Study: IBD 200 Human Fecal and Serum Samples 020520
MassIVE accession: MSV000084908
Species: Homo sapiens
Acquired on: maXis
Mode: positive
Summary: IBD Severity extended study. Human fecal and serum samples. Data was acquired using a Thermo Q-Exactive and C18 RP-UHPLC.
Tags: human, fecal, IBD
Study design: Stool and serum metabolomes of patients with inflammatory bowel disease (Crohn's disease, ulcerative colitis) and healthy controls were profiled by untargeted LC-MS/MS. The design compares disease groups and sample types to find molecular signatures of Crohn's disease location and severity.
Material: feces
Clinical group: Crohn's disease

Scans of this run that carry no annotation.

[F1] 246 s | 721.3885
(721.390, 1000),(133.086, 178),(718.375, 134),(718.880, 111),(89.060, 105),(177.113, 90),(710.396, 74),(161.115, 53)
(707.440, 52),(283.174, 51)

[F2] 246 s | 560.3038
(560.309, 1000),(133.086, 44),(144.076, 39),(89.059, 36),(557.300, 33),(166.090, 31),(557.801, 25),(188.103, 24)
(177.111, 21),(221.137, 14)

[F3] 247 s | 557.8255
(133.086, 1000),(166.090, 680),(144.077, 614),(89.059, 565),(188.102, 545),(177.112, 323),(210.117, 237),(221.138, 213)
(232.130, 158),(254.143, 145)

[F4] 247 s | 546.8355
(133.085, 1000),(177.112, 686),(89.060, 673),(144.076, 574),(166.090, 416),(221.137, 297),(188.103, 259),(210.115, 124)
(155.099, 123),(232.129, 104)

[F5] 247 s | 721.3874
(721.389, 1000),(133.085, 404),(89.060, 232),(177.112, 213),(393.208, 69),(710.404, 66),(718.389, 65),(718.888, 64)
(131.069, 62),(349.184, 59)

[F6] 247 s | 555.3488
(133.086, 1000),(89.060, 757),(166.090, 659),(144.076, 652),(177.111, 546),(188.103, 320),(221.136, 312),(210.116, 285)
(124.081, 216),(155.098, 182)

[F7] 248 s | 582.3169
(582.322, 1000),(133.085, 50),(579.314, 37),(166.089, 35),(89.060, 35),(144.076, 35),(188.103, 29),(177.111, 29)
(579.818, 21),(210.116, 16)

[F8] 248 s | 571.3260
(133.085, 1000),(89.060, 685),(144.077, 595),(177.112, 556),(166.090, 477),(188.102, 270),(221.139, 196),(210.115, 139)
(124.081, 92),(155.099, 91)

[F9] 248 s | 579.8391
(133.085, 1000),(166.089, 596),(188.103, 586),(89.060, 534),(144.076, 519),(177.113, 429),(210.117, 333),(232.130, 237)
(221.137, 229),(254.142, 103)

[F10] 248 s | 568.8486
(133.085, 1000),(89.060, 702),(144.076, 580),(177.112, 468),(166.090, 424),(188.103, 313),(221.138, 241),(210.115, 192)
(155.099, 94),(232.129, 81)

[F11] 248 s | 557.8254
(133.086, 1000),(89.059, 553),(177.111, 430),(124.080, 288),(155.099, 245),(102.068, 175),(146.093, 175),(221.137, 143)
(199.124, 108),(80.054, 100)

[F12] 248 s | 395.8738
(393.871, 1000),(394.206, 561),(395.876, 278),(133.085, 228),(89.059, 168),(277.092, 157),(196.088, 152),(207.049, 149)
(218.098, 146),(284.142, 130)

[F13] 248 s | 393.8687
(393.867, 1000),(133.086, 184),(196.088, 165),(218.097, 157),(233.075, 152),(89.059, 142),(144.077, 139),(277.098, 138)
(321.120, 120),(137.065, 115)

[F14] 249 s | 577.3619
(133.085, 1000),(89.059, 865),(166.090, 757),(144.077, 646),(177.112, 640),(188.102, 453),(210.117, 345),(221.138, 245)
(571.330, 173),(254.144, 142)

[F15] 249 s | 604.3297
(604.336, 1000),(133.085, 54),(166.090, 49),(144.076, 47),(89.060, 41),(601.325, 41),(188.102, 37),(177.111, 30)
(601.831, 23),(210.116, 22)

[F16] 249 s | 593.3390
(133.085, 1000),(89.059, 644),(144.076, 632),(177.112, 521),(166.089, 474),(188.102, 323),(221.138, 247),(210.117, 195)
(232.128, 149),(155.100, 116)

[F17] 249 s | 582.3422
(133.085, 1000),(89.060, 554),(177.112, 486),(124.080, 227),(155.099, 204),(102.067, 196),(146.093, 144),(221.137, 133)
(199.126, 93),(87.044, 77)

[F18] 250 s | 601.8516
(133.086, 1000),(166.090, 577),(144.076, 557),(89.059, 530),(177.111, 525),(188.103, 415),(210.116, 276),(221.138, 173)
(232.130, 153),(254.144, 131)

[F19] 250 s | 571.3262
(133.085, 1000),(89.059, 719),(144.076, 484),(177.111, 482),(166.091, 414),(221.139, 321),(210.115, 278),(188.103, 261)
(124.080, 145),(155.097, 112)

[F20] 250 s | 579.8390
(133.086, 1000),(89.060, 623),(177.112, 403),(124.080, 272),(155.098, 252),(102.067, 213),(146.093, 146),(221.139, 142)
(80.054, 101),(87.044, 93)

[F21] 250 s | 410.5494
(408.880, 1000),(89.060, 461),(262.122, 376),(133.085, 344),(144.076, 281),(233.070, 268),(177.113, 252),(189.041, 232)
(166.090, 205),(196.086, 139)

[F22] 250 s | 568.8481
(133.086, 1000),(166.089, 647),(144.077, 514),(177.113, 466),(89.060, 377),(188.103, 259),(221.137, 175),(567.295, 168)
(87.043, 111),(155.098, 107)

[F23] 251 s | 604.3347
(604.335, 1000),(133.086, 371),(89.060, 201),(177.112, 191),(155.098, 80),(102.067, 69),(166.089, 66),(124.080, 64)
(221.137, 63),(144.076, 54)

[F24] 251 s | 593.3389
(133.085, 1000),(177.112, 528),(89.060, 486),(166.090, 480),(144.076, 477),(188.103, 273),(221.138, 198),(134.089, 106)
(210.117, 86),(232.128, 86)

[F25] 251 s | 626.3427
(626.348, 1000),(623.032, 98),(133.086, 66),(166.090, 58),(144.077, 56),(89.060, 51),(188.103, 47),(177.111, 36)
(623.339, 29),(624.032, 27)

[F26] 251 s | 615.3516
(133.085, 1000),(177.111, 578),(144.076, 561),(89.060, 558),(166.090, 557),(188.102, 378),(210.116, 209),(221.138, 171)
(232.128, 105),(87.044, 80)

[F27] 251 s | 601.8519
(133.085, 1000),(177.112, 588),(89.059, 542),(155.098, 232),(124.080, 202),(102.067, 192),(221.138, 178),(166.090, 97)
(87.044, 96),(146.093, 95)

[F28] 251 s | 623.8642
(622.029, 1000),(133.085, 73),(166.090, 43),(144.077, 40),(89.059, 36),(188.102, 36),(177.112, 35)

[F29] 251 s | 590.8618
(133.086, 1000),(144.077, 631),(177.112, 578),(89.059, 408),(166.089, 353),(221.138, 331),(188.103, 330),(210.117, 202)
(124.082, 106),(131.069, 99)

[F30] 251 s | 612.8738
(133.086, 1000),(89.060, 679),(177.111, 562),(166.090, 495),(144.076, 470),(188.102, 295),(221.137, 239),(210.116, 178)
(155.099, 118),(232.130, 107)

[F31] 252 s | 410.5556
(89.059, 1000),(133.086, 870),(124.080, 303),(177.111, 281),(102.070, 277),(144.077, 194),(146.093, 166),(73.030, 162)
(166.089, 159),(408.879, 155)

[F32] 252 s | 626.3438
(626.348, 1000),(133.085, 257),(623.033, 198),(89.059, 133),(177.111, 120),(144.076, 66),(166.089, 55),(624.036, 43)
(155.099, 41),(221.138, 39)

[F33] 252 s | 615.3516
(133.086, 1000),(89.060, 641),(177.112, 548),(166.090, 530),(144.077, 478),(188.102, 370),(221.139, 282),(232.129, 204)
(210.115, 165),(265.162, 115)

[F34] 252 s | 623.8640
(622.029, 1000),(133.086, 128),(177.112, 79),(89.059, 68),(155.098, 31)

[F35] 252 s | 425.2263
(133.085, 1000),(89.059, 714),(423.223, 419),(425.228, 359),(177.112, 341),(102.067, 312),(144.076, 221),(124.081, 124)
(73.029, 124),(221.137, 99)

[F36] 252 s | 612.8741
(133.086, 1000),(166.090, 608),(177.112, 601),(89.059, 538),(188.102, 374),(144.077, 337),(221.138, 245),(210.114, 239)
(232.128, 140),(265.164, 99)

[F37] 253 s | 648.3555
(648.361, 1000),(133.085, 73),(144.076, 57),(188.103, 52),(166.090, 50),(89.059, 44),(177.112, 42),(210.116, 39)
(645.878, 37),(645.353, 33)

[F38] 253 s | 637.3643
(133.086, 1000),(89.059, 543),(177.112, 539),(144.077, 495),(166.090, 447),(188.103, 328),(210.116, 234),(221.138, 229)
(232.130, 151),(265.164, 91)

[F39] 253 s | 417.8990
(133.085, 1000),(89.059, 948),(102.067, 685),(124.081, 323),(73.029, 305),(177.111, 255),(80.054, 214),(294.114, 193)
(144.077, 149),(87.044, 136)

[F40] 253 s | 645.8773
(133.085, 1000),(188.102, 647),(166.090, 635),(177.112, 583),(645.880, 542),(144.076, 523),(89.060, 486),(210.116, 386)
(232.128, 272),(221.138, 256)

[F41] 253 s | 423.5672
(133.085, 1000),(89.059, 936),(177.112, 442),(124.080, 340),(144.077, 296),(102.068, 212),(166.089, 209),(393.210, 135)
(146.092, 134),(73.028, 130)

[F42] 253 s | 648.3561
(648.362, 1000),(133.086, 172),(89.059, 119),(177.112, 89),(166.090, 70),(188.103, 61),(144.076, 58),(210.116, 40)
(645.877, 32),(221.138, 32)

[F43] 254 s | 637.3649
(133.085, 1000),(177.112, 524),(89.060, 473),(166.090, 419),(144.076, 394),(188.102, 300),(221.137, 235),(210.115, 148)
(232.129, 110),(265.164, 91)

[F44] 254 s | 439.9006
(133.085, 1000),(89.059, 952),(439.904, 870),(437.898, 542),(177.112, 425),(102.067, 387),(144.078, 387),(438.234, 367)
(124.080, 272),(166.091, 200)

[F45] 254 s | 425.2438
(89.060, 1000),(133.086, 711),(102.067, 322),(177.111, 303),(423.221, 290),(144.074, 209),(166.089, 187),(393.215, 178)
(146.092, 168),(124.079, 164)

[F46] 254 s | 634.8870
(133.085, 1000),(89.060, 538),(177.111, 451),(144.076, 405),(166.089, 356),(188.102, 324),(221.137, 227),(210.117, 147)
(265.163, 135),(232.128, 95)

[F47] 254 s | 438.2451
(133.086, 1000),(89.059, 900),(177.111, 468),(124.081, 305),(102.068, 256),(144.076, 209),(80.054, 208),(73.028, 150)
(87.044, 134),(146.095, 123)

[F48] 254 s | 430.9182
(133.085, 1000),(89.059, 781),(102.067, 519),(124.081, 305),(177.112, 281),(80.054, 281),(73.028, 148),(146.092, 126)
(155.098, 109),(111.072, 80)

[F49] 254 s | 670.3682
(670.374, 1000),(133.086, 107),(166.090, 103),(144.076, 84),(188.102, 79),(89.059, 69),(210.116, 68),(667.896, 60)
(232.129, 58),(177.111, 52)

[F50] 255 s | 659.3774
(133.086, 1000),(177.112, 607),(89.059, 588),(144.076, 458),(166.090, 426),(188.103, 326),(232.129, 230),(221.138, 229)
(210.116, 224),(265.164, 117)

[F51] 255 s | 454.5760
(133.085, 1000),(89.060, 815),(452.906, 586),(177.111, 552),(144.076, 451),(166.090, 274),(124.080, 229),(102.067, 214)
(221.140, 204),(188.103, 139)

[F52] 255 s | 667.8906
(133.085, 1000),(177.112, 567),(89.059, 401),(221.138, 252),(166.089, 228),(188.103, 219),(155.099, 216),(144.076, 167)
(210.116, 151),(232.130, 127)

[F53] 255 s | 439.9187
(133.086, 1000),(89.060, 730),(177.111, 473),(144.076, 315),(124.081, 250),(102.067, 167),(80.054, 120),(188.104, 118)
(221.139, 105),(87.045, 102)

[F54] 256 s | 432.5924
(133.085, 1000),(89.059, 845),(102.067, 478),(80.054, 398),(124.081, 311),(177.111, 311),(87.044, 258),(73.029, 234)
(131.068, 97),(155.102, 89)

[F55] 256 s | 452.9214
(133.085, 1000),(89.060, 761),(177.112, 434),(124.080, 314),(144.076, 289),(102.067, 250),(166.089, 143),(87.044, 127)
(146.093, 107),(73.028, 104)

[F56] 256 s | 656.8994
(133.085, 1000),(89.059, 488),(177.112, 421),(144.078, 324),(166.089, 300),(210.115, 280),(221.139, 274),(188.102, 237)
(232.129, 159),(87.043, 97)

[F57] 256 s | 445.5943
(133.085, 1000),(89.060, 903),(102.067, 455),(177.112, 379),(124.081, 286),(80.054, 227),(73.029, 207),(87.043, 125)
(144.076, 113),(134.087, 93)

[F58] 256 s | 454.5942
(133.085, 1000),(89.060, 827),(177.112, 422),(102.068, 257),(124.080, 250),(144.076, 248),(146.093, 156),(221.139, 139)
(80.054, 129),(166.089, 109)

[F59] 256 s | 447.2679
(133.086, 1000),(89.060, 839),(177.112, 449),(102.067, 443),(80.054, 376),(124.080, 354),(73.029, 223),(87.043, 148)
(146.093, 144),(155.099, 98)

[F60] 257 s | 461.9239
(133.086, 1000),(89.059, 784),(177.111, 385),(102.067, 341),(124.080, 298),(144.076, 272),(80.054, 219),(166.089, 159)
(73.028, 140),(146.093, 83)

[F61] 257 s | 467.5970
(133.085, 1000),(89.060, 748),(177.111, 487),(144.076, 344),(124.081, 334),(102.067, 249),(166.090, 194),(221.140, 163)
(80.054, 163),(73.028, 126)

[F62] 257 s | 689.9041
(133.086, 1000),(177.111, 690),(89.060, 454),(221.138, 252),(155.099, 209),(199.125, 186),(166.090, 175),(188.103, 150)
(265.163, 118),(689.904, 113)

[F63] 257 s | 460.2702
(133.086, 1000),(89.059, 766),(177.112, 461),(102.067, 382),(124.080, 347),(80.054, 213),(73.028, 161),(155.099, 138)
(146.093, 117),(144.076, 84)

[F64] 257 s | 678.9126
(133.086, 1000),(177.112, 661),(89.059, 547),(166.090, 511),(188.103, 434),(144.077, 302),(221.138, 271),(232.130, 201)
(210.116, 140),(155.098, 129)

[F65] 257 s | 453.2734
(133.085, 1000),(89.059, 737),(177.111, 509),(102.068, 415),(144.076, 294),(124.080, 282),(73.028, 207),(80.054, 180)
(437.233, 166),(146.095, 139)

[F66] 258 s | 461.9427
(133.085, 1000),(89.060, 792),(102.068, 403),(124.081, 326),(177.112, 326),(80.055, 281),(73.029, 211),(87.044, 146)
(146.093, 95),(155.098, 80)

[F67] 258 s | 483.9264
(483.930, 1000),(481.924, 286),(133.086, 265),(482.260, 204),(89.060, 166),(177.111, 148),(144.076, 119),(166.089, 79)
(124.080, 56),(188.103, 56)

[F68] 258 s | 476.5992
(133.085, 1000),(89.059, 600),(177.112, 422),(102.067, 354),(124.080, 274),(166.089, 235),(144.076, 234),(221.138, 134)
(188.103, 123),(80.054, 122)

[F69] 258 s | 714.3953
(714.402, 1000),(133.085, 392),(177.112, 289),(711.923, 178),(89.059, 160),(144.076, 115),(221.139, 111),(166.090, 101)
(188.102, 88),(155.098, 85)

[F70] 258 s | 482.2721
(133.086, 1000),(89.059, 687),(177.112, 456),(144.076, 338),(166.090, 240),(102.067, 216),(124.080, 186),(221.137, 163)
(146.093, 151),(188.103, 140)

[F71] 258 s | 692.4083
(133.085, 1000),(177.111, 693),(89.060, 469),(221.137, 296),(155.099, 280),(199.125, 177),(102.068, 177),(146.094, 168)
(124.081, 148),(144.077, 108)

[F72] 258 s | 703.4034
(133.086, 1000),(89.059, 602),(177.112, 466),(144.077, 420),(188.103, 365),(166.090, 336),(221.138, 302),(232.129, 294)
(210.114, 251),(265.166, 171)

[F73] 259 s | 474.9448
(133.086, 1000),(89.060, 760),(102.067, 406),(124.080, 393),(177.112, 317),(80.054, 187),(155.099, 155),(144.076, 134)
(73.028, 128),(146.093, 92)

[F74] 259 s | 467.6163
(133.085, 1000),(89.059, 959),(177.112, 494),(144.076, 287),(124.080, 267),(221.138, 168),(166.090, 164),(102.068, 160)
(80.054, 138),(146.092, 120)

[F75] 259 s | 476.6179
(133.086, 1000),(89.059, 872),(177.112, 379),(102.068, 362),(124.080, 311),(80.054, 258),(73.029, 222),(146.093, 149)
(155.099, 126),(87.044, 112)

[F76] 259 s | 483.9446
(133.086, 1000),(89.060, 838),(177.112, 460),(144.077, 321),(124.080, 317),(146.094, 232),(102.067, 220),(166.090, 203)
(481.922, 166),(221.135, 147)

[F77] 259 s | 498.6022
(498.606, 1000),(133.085, 419),(496.600, 269),(89.059, 266),(177.112, 220),(496.934, 191),(144.076, 178),(166.090, 101)
(102.067, 100),(188.103, 82)

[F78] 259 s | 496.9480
(133.085, 1000),(89.060, 648),(177.111, 600),(144.076, 425),(166.089, 353),(124.080, 267),(102.067, 235),(221.138, 204)
(188.103, 178),(80.054, 119)

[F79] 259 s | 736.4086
(736.414, 1000),(133.085, 474),(177.112, 371),(89.059, 225),(221.138, 164),(733.934, 149),(734.436, 118),(265.165, 108)
(155.099, 106),(144.076, 94)

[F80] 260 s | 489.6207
(133.085, 1000),(89.060, 651),(177.112, 438),(102.067, 348),(124.080, 268),(80.054, 189),(144.076, 170),(155.098, 161)
(146.094, 152),(166.089, 112)

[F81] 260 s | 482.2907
(133.085, 1000),(89.060, 771),(177.112, 467),(102.067, 387),(124.080, 337),(144.076, 269),(221.138, 171),(166.091, 158)
(146.093, 142),(80.055, 134)

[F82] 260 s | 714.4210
(133.086, 1000),(177.111, 469),(89.059, 408),(221.138, 291),(199.126, 247),(155.099, 210),(166.090, 151),(265.164, 135)
(124.081, 129),(175.095, 108)

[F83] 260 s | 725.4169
(133.085, 1000),(177.112, 553),(89.059, 459),(188.102, 345),(221.138, 305),(144.078, 291),(210.115, 210),(166.089, 190)
(232.129, 182),(254.141, 173)

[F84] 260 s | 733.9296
(133.086, 1000),(177.111, 649),(89.059, 479),(221.138, 258),(155.098, 222),(199.123, 211),(166.090, 168),(265.165, 147)
(188.103, 126),(733.931, 114)

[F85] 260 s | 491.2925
(133.086, 1000),(89.060, 775),(102.067, 470),(124.080, 382),(177.111, 332),(80.055, 226),(73.028, 139),(155.098, 132)
(87.044, 123),(146.094, 110)

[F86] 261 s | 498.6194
(133.085, 1000),(89.060, 562),(177.112, 396),(144.077, 306),(102.067, 250),(124.080, 193),(166.089, 179),(221.138, 178)
(146.094, 127),(496.601, 118)

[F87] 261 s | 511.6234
(133.085, 1000),(89.059, 681),(177.112, 483),(144.077, 363),(124.080, 260),(166.089, 233),(102.067, 204),(221.138, 130)
(188.103, 130),(155.099, 106)

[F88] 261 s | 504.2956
(133.085, 1000),(89.059, 607),(177.111, 408),(102.067, 334),(124.080, 315),(155.099, 156),(144.076, 152),(80.054, 141)
(166.089, 131),(221.137, 119)

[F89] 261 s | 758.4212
(758.426, 1000),(133.085, 673),(177.111, 487),(89.059, 303),(221.138, 246),(755.949, 164),(199.126, 145),(756.451, 126)
(166.091, 111),(155.099, 109)

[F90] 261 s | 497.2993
(133.086, 1000),(89.060, 707),(177.111, 376),(124.080, 310),(144.076, 283),(102.068, 219),(166.090, 164),(221.139, 122)
(80.055, 111),(146.094, 104)

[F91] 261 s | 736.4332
(133.086, 1000),(89.060, 458),(177.112, 457),(155.099, 358),(221.138, 241),(243.153, 120),(166.092, 112),(188.101, 106)
(199.125, 99),(175.095, 94)

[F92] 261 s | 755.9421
(133.086, 1000),(177.112, 767),(89.060, 361),(221.137, 354),(199.125, 220),(755.951, 155),(155.100, 143),(131.070, 142)
(210.115, 141),(243.152, 133)

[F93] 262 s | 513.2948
(133.085, 1000),(89.059, 584),(177.112, 494),(144.077, 365),(124.080, 282),(102.067, 261),(166.089, 186),(221.139, 144)
(155.098, 128),(511.275, 126)

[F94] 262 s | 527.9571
(527.956, 1000),(133.086, 636),(89.060, 415),(177.112, 318),(144.076, 236),(166.090, 186),(525.950, 161),(102.067, 144)
(124.081, 142),(526.286, 124)

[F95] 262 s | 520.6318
(133.085, 1000),(89.060, 636),(177.112, 510),(102.067, 387),(124.080, 328),(144.077, 183),(155.098, 180),(80.054, 164)
(166.090, 160),(146.093, 138)

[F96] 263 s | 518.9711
(133.086, 1000),(89.059, 647),(177.112, 467),(102.067, 386),(124.080, 340),(155.099, 200),(80.054, 165),(144.076, 157)
(146.093, 151),(166.090, 140)

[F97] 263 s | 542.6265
(542.632, 1000),(540.627, 178),(540.962, 109),(133.085, 102),(144.077, 102),(177.111, 73),(89.060, 73),(166.089, 71)
(188.103, 49),(210.116, 36)

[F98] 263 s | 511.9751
(133.086, 1000),(89.059, 575),(177.111, 413),(144.077, 403),(124.080, 317),(166.089, 250),(102.067, 243),(221.137, 133)
(155.098, 132),(146.094, 99)

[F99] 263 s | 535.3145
(133.086, 1000),(89.060, 642),(177.111, 436),(102.067, 327),(124.080, 314),(155.099, 178),(144.077, 170),(80.054, 151)
(146.093, 145),(166.090, 144)

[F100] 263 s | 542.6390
(542.632, 1000),(133.086, 546),(89.060, 414),(177.111, 357),(144.077, 262),(166.090, 197),(540.624, 167),(188.103, 147)
(102.067, 130),(124.080, 128)
